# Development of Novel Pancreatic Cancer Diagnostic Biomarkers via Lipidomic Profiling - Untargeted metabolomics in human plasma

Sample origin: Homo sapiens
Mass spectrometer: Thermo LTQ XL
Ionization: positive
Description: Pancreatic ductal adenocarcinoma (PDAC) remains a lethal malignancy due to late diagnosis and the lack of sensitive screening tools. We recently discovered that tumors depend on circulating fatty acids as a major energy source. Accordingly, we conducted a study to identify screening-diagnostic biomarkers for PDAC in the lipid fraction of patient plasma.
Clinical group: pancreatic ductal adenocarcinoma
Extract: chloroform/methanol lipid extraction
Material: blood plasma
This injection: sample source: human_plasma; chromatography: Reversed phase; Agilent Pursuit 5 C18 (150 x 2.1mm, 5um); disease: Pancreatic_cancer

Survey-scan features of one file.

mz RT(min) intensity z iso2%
260.192 0.26 7.1e5 - -
121.122 1.00 4.8e7 - -
260.192 1.01 6.3e5 - -
185.117 1.02 4.9e5 - -
121.122 1.06 4.8e7 - -
80.947 1.08 2.1e6 - -
279.218 1.09 1.1e7 2 -
203.052 1.09 8.6e6 - -
258.213 1.09 5.4e6 2 -
118.086 1.09 2.1e6 - -
557.429 1.11 1.7e6 - -
83.046 1.12 1.2e7 - -
301.140 1.13 1.4e7 1 -
281.171 1.13 3.5e6 - -
140.068 1.14 1.7e6 - -
216.922 1.14 1.7e6 - -
90.976 1.17 4.8e6 - -
219.026 1.18 3.7e6 - -
226.951 1.20 3.0e6 - -
242.925 1.21 1.8e6 - -
317.114 1.22 3.8e6 - -
158.963 1.22 3.6e6 - -
106.950 1.22 1.7e6 - -
127.036 1.23 1.4e6 - -
149.018 1.24 1.8e6 - -
157.083 1.25 2.9e6 - -
132.101 1.28 4.8e6 - -
166.086 1.30 2.4e6 - -
145.017 1.37 1.3e6 - -
205.075 1.39 1.5e6 - -
104.115 1.44 1.5e6 - -
163.132 1.45 1.5e6 - -
207.158 1.46 4.6e6 - -
229.140 1.46 4.4e6 - -
224.185 1.46 1.6e6 - -
359.202 1.50 2.7e6 - -
391.229 1.50 2.3e6 - -
121.122 1.60 4.6e7 - -
145.017 1.62 1.1e6 - -
393.285 1.67 2.5e7 1 -
